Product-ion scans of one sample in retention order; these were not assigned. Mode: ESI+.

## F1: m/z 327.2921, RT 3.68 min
         M/Z  Abundance %
-------------------------
    310.1644           20
    251.0490           12
    250.9995           75
    233.0373           17
    228.0939            3
    215.0393            8
    215.0255           27
    174.9899           81
    168.0531           11
    155.0754           14
    153.0686            5
    152.0621           26
    146.9144            7
    127.0859            4
    123.1173            4
    100.1109           14
     98.9837          100
     88.1091           14
     80.9770            5
     77.0380            2

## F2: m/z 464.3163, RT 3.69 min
         M/Z  Abundance %
-------------------------
    464.3134           68
    447.3087            9
    447.2825          100
    429.0934           12
    423.3234           24
    280.1205            5
    181.0340            6
    171.1386            6
    165.0874            7
    100.1145            3
     85.1026            4
     74.0978           22

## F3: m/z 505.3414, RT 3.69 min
         M/Z  Abundance %
-------------------------
    447.3803           25
    423.3067           49
    337.2188           43
    187.1499           40
    149.0236           58
    134.0664           41
    133.0643           95
     59.0640          100

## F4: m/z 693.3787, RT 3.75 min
         M/Z  Abundance %
-------------------------
    633.4379           40
    633.4041           20
    633.2177          100
    633.1710          100
    615.1586           59
    100.1135           32
     59.0607           37

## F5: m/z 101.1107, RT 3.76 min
         M/Z  Abundance %
-------------------------
    101.1114          100
     84.0904           33
     83.0881            5
     60.0477            3
     59.0646           23
     58.0703            1
     56.0605           30
     55.0583           16
     54.0432            1
     53.0451            1
     51.9987            1

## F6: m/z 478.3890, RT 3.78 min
         M/Z  Abundance %
-------------------------
    391.2844            3
    149.0194            1
     88.1133          100
     88.0766           27

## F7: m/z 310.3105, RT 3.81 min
         M/Z  Abundance %
-------------------------
    310.3113          100
    293.2419            2
    293.1793           23
    292.2265            1
    268.1635            1
    268.1305            1
    265.1921            2
    237.1094            2
    227.2029            1
    227.1487            1
    227.1311            1
    226.0789            1
    225.1978            4
    209.1609            3
    209.1078            1
    197.1265            1
    191.1064            1
    183.1875            3
    183.1306            1
    183.1149            1
    182.0907            1
    181.0602            4
    167.0807            1
    166.1253            4
    166.0671            1
    155.1118            2
    152.1039            1
    149.0246            1
    141.0682            1
    127.0830            2
    110.0629            1
    101.1164            1
    101.0611            3
    100.1167            3
     84.0797            2
     72.0790            1

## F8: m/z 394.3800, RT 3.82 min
         M/Z  Abundance %
-------------------------
    394.3746          100
    377.3291           38
    377.2802            4
    377.2719            9
    376.2364            7
    352.1966           15
    336.1908            3
    311.1672           37
    295.2115            5
    295.1689            9
    295.0865            8
    293.2057            3
    281.1705            3
    281.1504            5
    271.9767            3
    265.1675           11
    264.1615            6
    240.1763            7
    222.1173            6
    208.0967            3
    195.1217           16
    184.0778            4
    168.0346            6
    152.0322           12
    151.0298           25
    151.0201            7
    150.0262           30
    149.0206           14
    133.0871            5
    127.0831           11
    114.1386            4
    100.1130            5
     99.0872            3
     88.1137            4
     88.0822            7
     59.0643           88

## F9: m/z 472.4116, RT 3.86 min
         M/Z  Abundance %
-------------------------
    437.4063           32
    437.3806           34
    413.2670           17
    413.2571           28
    413.2484           53
    409.4045          100
    391.3979           24
    100.1107           26
     88.1135           52
     88.0724           23
     84.0817           26
     74.1008           21
     59.0687           10
     59.0622           39

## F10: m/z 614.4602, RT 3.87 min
         M/Z  Abundance %
-------------------------
    614.4586          100
    612.5052            2
    597.5101            3
    597.4849            1
    569.3885            2
    489.0561            4
    429.2344            3
    415.2434            2
    415.2256            1
    414.2661            2
    317.2726            3
    281.2480            4
    245.2224            2
    224.1727            1
    224.1404            1
    177.0889           21
    133.0801            1
    100.1103            2
     89.0563            1

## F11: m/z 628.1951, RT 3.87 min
         M/Z  Abundance %
-------------------------
    628.1931           74
    593.1600            6
    519.1415            4
    445.1507            1
    445.1179           22
    429.1144            1
    429.0870           14
    415.0335            2
    389.1145            3
    371.1005          100
    355.0701           99
    353.9408            1
    341.0168           19
    297.0832            7
    281.0506           20
    266.9986           22
    241.0756            2
    223.0630           24
    207.0338            5
    147.0653            2
     73.0476            3

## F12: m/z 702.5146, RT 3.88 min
         M/Z  Abundance %
-------------------------
    702.5063          100
    685.4932            5
    685.3976            2
    667.5006            3
    667.4765           10
    653.4506            2
    644.4547            3
    640.4087            2
    639.4358           10
    620.3997           13
    603.3209            1
    598.2960            3
    582.4457            2
    497.3929            6
    497.3719            3
    483.3672           15
    429.2687            1
    429.2458           23
    397.2227            5
    327.2437            1
    286.0715            6
    227.1276           11
    185.1147            2
    184.0746            2
    153.0913            3
    142.9512            1
    142.0275            2
    133.0835            1
    100.1150            4

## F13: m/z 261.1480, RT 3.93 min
         M/Z  Abundance %
-------------------------
    244.1968            3
    244.1373            2
    243.1382            2
    243.1052            2
    220.0929            7
    220.0572            6
    219.1642            2
    219.1311            3
    219.1166            2
    219.0526           10
    202.9521            2
    202.0623            4
    201.1028            2
    201.0644           14
    201.0371            4
    201.0217            7
    200.0598            9
    200.0198            6
    174.1196            4
    160.0348           18
    159.9996           18
    159.0313           18
    158.9963           16
    157.0529            4
    142.0835            2
    141.0390            5
    141.0040           18
    140.9619            4
    140.0011           18
    139.0051            4
     99.9794           26
     99.0175            4
     98.9760          100
     96.9609            3
     88.0769            3
     54.9876            3

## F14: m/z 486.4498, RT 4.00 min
         M/Z  Abundance %
-------------------------
    486.4480          100
    413.2753           29
    413.2504           26
    399.2453           25
    100.1119           79
     88.1135           63
     88.0815            9
     83.0825            9
     55.0543            2

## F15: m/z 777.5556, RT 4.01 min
         M/Z  Abundance %
-------------------------
    777.5631          100
    759.4924            4
    733.3760            1
    717.4597            1
    717.4355            6
    717.4103            8
    717.3674           10
    715.4215            5
    695.3615            4
    673.4077           19
    656.3295            4
    655.3904            5
    654.4857            1
    648.3430            5
    648.3168            2
    619.4043            5
    616.1716            1
    486.2283            1
    468.2090            4
    413.2633            1
    387.3426           30
    386.3406           22
    219.1728            1
    195.0936            4
    184.0769            3
    100.1104            6

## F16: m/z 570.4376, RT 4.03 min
         M/Z  Abundance %
-------------------------
    570.4357          100
    553.4797           12
    553.4664            7
    535.4444           11
    535.3807            3
    489.4521            9
    471.2935            5
    414.9612            5
    385.2006            5
    371.2044           18
    327.2051            3
    180.1434            2
    177.0913           49
    133.0905            3
    133.0623            7
    103.0434            1
    100.1159            1
     89.0588            2

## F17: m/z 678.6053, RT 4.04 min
         M/Z  Abundance %
-------------------------
    678.5991          100
    620.4492            1
    618.4532            3
    618.4284            5
    618.3874            4
    618.1827            1
    580.5473            1
    579.4951            7
    561.5062            1
    561.4859            5
    561.4709            3
    391.2719            1
    337.1977            1
    320.2004            1
    299.2611            1
    288.1530            1
    281.2393            1
    184.0678            1
    100.1125           22
     83.0863            1
     55.0529            1

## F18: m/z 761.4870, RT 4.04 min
         M/Z  Abundance %
-------------------------
    761.4813          100
    744.4556           10
    688.3911            4
    632.3267            2
    219.1742           90
    203.1418            2
    179.1066            4

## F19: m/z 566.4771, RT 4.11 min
         M/Z  Abundance %
-------------------------
    566.4812           20
    549.4148            1
    549.3601            2
    531.4221            1
    479.3739           13
    435.3798            1
    428.3014            2
    419.3643            1
    415.3107            1
    393.3112            1
    369.3513          100
    287.2810            2
    284.2037            2
    265.1826            1
    261.2481            1
    257.2271            2
    247.2396            2
    243.2141            2
    233.2334            2
    189.1667            2
    175.1430            3
    161.1306            3
    149.1345            2
    147.1183            3
    135.1168            2
    133.0661            1
    100.1115            2
     88.1122            8
     83.0860            1

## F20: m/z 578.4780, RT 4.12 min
         M/Z  Abundance %
-------------------------
    561.4870          100
    543.4787           27
    525.4600           10
    479.3754           39
    477.4031            2
    477.3876            3
    463.3760            2
    461.3638            5
    460.3106            1
    460.2935            1
    449.3537            2
    445.3700            1
    433.3707            2
    419.3591            9
    417.3719            3
    417.3339            3
    405.3766            2
    404.2450            2
    391.3226            4
    347.1756            1
    335.2593            2
    321.2365            2
    307.2670            1
    293.2430            3
    293.2132            2
    291.1118            2
    281.2434            1
    280.2342            5
    279.2339            4
    265.1800            1
    261.1962            2
    223.1339            2
    153.0565            1
    151.0758            1
    100.1110            4
     95.0862            1

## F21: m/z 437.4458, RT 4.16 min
         M/Z  Abundance %
-------------------------
    437.4465           39
    420.3593           11
    392.2889          100
    391.2881           23
    391.2754            5
    384.3474           23
    366.3229            7
    350.3310            2
    338.3457           55
    280.1631           22
    279.1570           17
    262.1522            6
    261.1472            4
    256.2634            3
    225.0988            6
    168.0388            3
    167.0325           18
    150.0284           49
    149.0251           81
    113.1337            5
    100.1135           20
     88.1130            5
     84.0791            5
     71.0884            5
     57.0777            2

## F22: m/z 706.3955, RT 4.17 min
         M/Z  Abundance %
-------------------------
    706.3948          100
    646.1984            7
    621.3978            7
    100.1157            1
     88.1114           20
     88.0741            5

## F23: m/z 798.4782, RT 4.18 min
         M/Z  Abundance %
-------------------------
    798.4809          100
    780.5490            5
    780.5237            2
    699.3796            2
    699.3628            3
    391.2831           38
    279.1693            1
    279.1556            4
    261.1437            1
    184.0728            5
    167.0376            2
    149.0218            8
    128.9508            1
    119.0828            1
    113.1342            3
    100.1132            3
     71.0897            2

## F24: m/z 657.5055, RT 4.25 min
         M/Z  Abundance %
-------------------------
    657.5016          100
    655.4374            1
    640.3918            1
    622.4183            1
    616.1838            1
    612.4399            1
    598.4193            2
    597.4142           36
    592.3686            2
    493.3594            1
    400.3226            2
    384.2536            1
    317.1824            2
    310.0403            1
    219.1684            3
    100.1140            2
     59.0625           10

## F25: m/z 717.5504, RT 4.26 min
         M/Z  Abundance %
-------------------------
    717.5522          100
    700.3782            1
    699.5626            4
    699.5223            2
    699.4951            1
    657.4571            1
    635.3914            1
    621.4139            2
    619.4164            4
    619.3867            2
    617.1704            1
    574.4125            4
    533.4258            1
    463.3286           20
    445.3106            2
    291.2260            1
    262.2472            1
    184.0725           36
    124.9975            1
     99.1038            1
     59.0643            1

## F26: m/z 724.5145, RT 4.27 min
         M/Z  Abundance %
-------------------------
    724.5125          100
    707.3676            4
    706.5099            1
    706.4724            2
    665.3246            1
    664.4338            3
    664.3829            1
    664.3528            2
    644.5399            1
    640.2953            1
    639.4492            2
    639.4216            6
    625.4985            7
    625.4779            1
    625.4658            4
    625.4142            4
    625.3812            2
    624.4905            1
    604.4403            1
    473.3313            1
    473.2938            1
    452.3455            1
    357.2627            4
    237.1601            1
    211.2108            3
    184.0709            1
    129.0521            1
    119.0866            2
    100.1106            3
     88.1133            2
     59.0626            4

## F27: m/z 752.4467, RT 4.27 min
         M/Z  Abundance %
-------------------------
    752.4441          100
    734.3931            1
    692.3065            2
    670.4891            2
    670.4732            1
    669.5051            1
    665.3425            3
    654.5596            1
    654.4974            1
    653.3314           84
    651.2274            1
    611.4158            2
    531.2733            2
    492.4742            1
    447.1724           10
    417.1501            1
    391.1041            2
    353.1949            1
    279.1187            1
    133.0657            1
    119.0828            1
    100.1139            2
     88.1119            5

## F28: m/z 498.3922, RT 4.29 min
         M/Z  Abundance %
-------------------------
    498.3945          100
    481.3488           14
    463.4236           12
    463.0985            3
    445.4009           12
    445.3786            2
    438.3132            5
    413.2893            2
    413.2535            8
    399.2536           75
    385.0124           10
    378.2689            9
    372.9728           45
    356.9783            7
    344.9519           12
    344.9322            3
    299.1716            7
    299.1603            7
    284.1797            5
    203.1837            3
    199.0739           14
    177.1059            1
    148.0614            3
    100.1119           65
     88.1127            1
     83.0887            1
     59.0621            2

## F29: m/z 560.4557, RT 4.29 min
         M/Z  Abundance %
-------------------------
    560.4617          100
    543.4219           49
    543.3137            9
    543.1763            3
    525.4146           55
    525.3853            6
    525.3705            1
    524.3782            3
    517.3416            4
    517.3210           15
    399.3238           18
    399.3086           13
    398.2999            3
    385.3213            6
    383.3145           43
    381.3033           13
    381.2904            9
    371.2840           64
    370.2829            4
    370.2489            6
    356.2853            2
    355.2830           40
    353.3144            3
    353.2600           20
    343.2487            4
    327.2609            2
    325.2380            3
    229.1844           21
    201.1498            7
    155.1584            2
    155.1410           15
    133.0749            2
    125.0929            3
    100.1119           18
     83.0883            2
     57.0797            2

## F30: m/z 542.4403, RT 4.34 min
         M/Z  Abundance %
-------------------------
    542.4415          100
    525.3473            2
    525.3262            1
    507.3635            1
    507.3343           24
    495.3264            1
    477.2763            2
    253.0480            1
    237.0444            3
    235.0235            3
    225.0060            9
    222.9959            2
    196.9838            1
    100.1130           47
     89.0581            1
     83.0869            5
     55.0569            3

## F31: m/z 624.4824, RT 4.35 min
         M/Z  Abundance %
-------------------------
    624.4810          100
    607.3666            1
    607.2936           51
    589.5229            3
    589.4907            1
    589.4390            6
    564.3999            2
    561.4882            4
    551.2350           12
    509.1872            3
    498.3906            2
    495.1671            6
    480.3664           16
    470.3636            1
    470.3512            2
    453.1227            2
    452.3358           14
    439.0986            1
    355.2777            7
    343.2205            1
    326.2460            1
    322.2723            1
    321.1577            2
    294.9006            2
    279.1152            2
    270.2021            5
    265.1013            1
    257.1881            1
    252.1944           10
    223.0596            1
    201.1493            2
    184.0725            1
    170.1210            2
    152.1072            6
    100.1147            2
     59.0642            1

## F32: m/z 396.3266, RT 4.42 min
         M/Z  Abundance %
-------------------------
    269.1496            2
    162.0936            2
     84.0853            2
     59.0629          100

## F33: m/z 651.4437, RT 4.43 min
         M/Z  Abundance %
-------------------------
    649.3928            5
    634.4241           18
    591.2895            6
    545.2349            5
    416.2520           37
    314.2931            3
    314.2848            8
    314.1489            4
    261.1131            2
    220.0851            4
    219.1720           11
    198.0856           21
    185.0775           12
    184.0729          100
    149.0258            2
    130.0276            2
    124.9979            5
    100.1148            6

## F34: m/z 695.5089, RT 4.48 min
         M/Z  Abundance %
-------------------------
    695.5045          100
    693.2936            1
    636.4366           30
    580.5383           10
    512.4840            1
    512.4449           21
    146.9823            1
     74.0981            1

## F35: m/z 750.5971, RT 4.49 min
         M/Z  Abundance %
-------------------------
    750.5932           25
    413.2645          100
    411.9653            1
    360.3305            1
    301.1432            1

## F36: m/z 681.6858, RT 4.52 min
         M/Z  Abundance %
-------------------------
    681.6871           31
    664.4758            4
    664.4458            4
    628.4612            1
    622.3409            1
    622.3096            1
    621.4740            4
    621.4154           24
    621.3074           42
    608.4034            1
    582.5284            1
    552.3395            2
    498.4797            1
    344.3498          100
    343.3451            1
    184.0734            1
     59.0651            2

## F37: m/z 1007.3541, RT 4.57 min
         M/Z  Abundance %
-------------------------
   1007.3553          100
    951.2944           26
    895.2270           43
    479.0789            4
    463.0506            1

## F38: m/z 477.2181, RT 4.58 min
         M/Z  Abundance %
-------------------------
    477.2175            6
    417.1599          100
    361.0952           43
    343.0832            1
    335.1780           55
    305.0322           16
    297.1296            2
    287.0179            2
    281.1325            2
    279.1139           30
    277.1274            1
    271.2053           19
    243.1734            4
    241.0631            3
    231.1701            1
    223.0515           17
    215.1430           12
    213.1638            5
    205.0414            2
    197.1335            1
    193.0444            2
    159.0790            3
    147.1156            2
    147.0209            1
     57.0736            2

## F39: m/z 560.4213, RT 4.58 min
         M/Z  Abundance %
-------------------------
    560.4224          100
    477.2371            2
    473.2986            7
    417.2484            4
    417.1619            4
    361.1911            4
    305.1248            1
     88.1139           17
     88.0763            3
     88.0728            1

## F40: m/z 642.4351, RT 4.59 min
         M/Z  Abundance %
-------------------------
    642.4319           23
    625.4482            1
    625.4081           45
    625.3212          100
    624.3293           10
    621.3070            5
    569.2650            3
    569.2465           11
    568.2558            7
    565.2352            5
    513.2309            1
    513.2040            7
    513.1863            2
    512.1990           11
    512.1790            2
    511.1857            4
    509.1833            4
    505.3545           23
    491.3287            2
    487.3650            2
    487.3400           10
    456.1249            4
    455.1400            2
    453.3579            2
    385.2964           16
    357.2680            2
    338.1949            2
    336.1848            2
    279.1180            3
    274.2158            2
    239.2380            6
    224.0508            1
    221.2282            1
    119.0870           12
    111.0439            1
    105.0696            2

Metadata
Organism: Homo sapiens
Study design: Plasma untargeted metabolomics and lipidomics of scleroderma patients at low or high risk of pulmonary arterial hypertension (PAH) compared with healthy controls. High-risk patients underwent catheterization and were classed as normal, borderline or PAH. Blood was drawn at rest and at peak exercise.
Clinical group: healthy control
Method: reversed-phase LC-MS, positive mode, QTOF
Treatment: peak exercise
Material: plasma
Data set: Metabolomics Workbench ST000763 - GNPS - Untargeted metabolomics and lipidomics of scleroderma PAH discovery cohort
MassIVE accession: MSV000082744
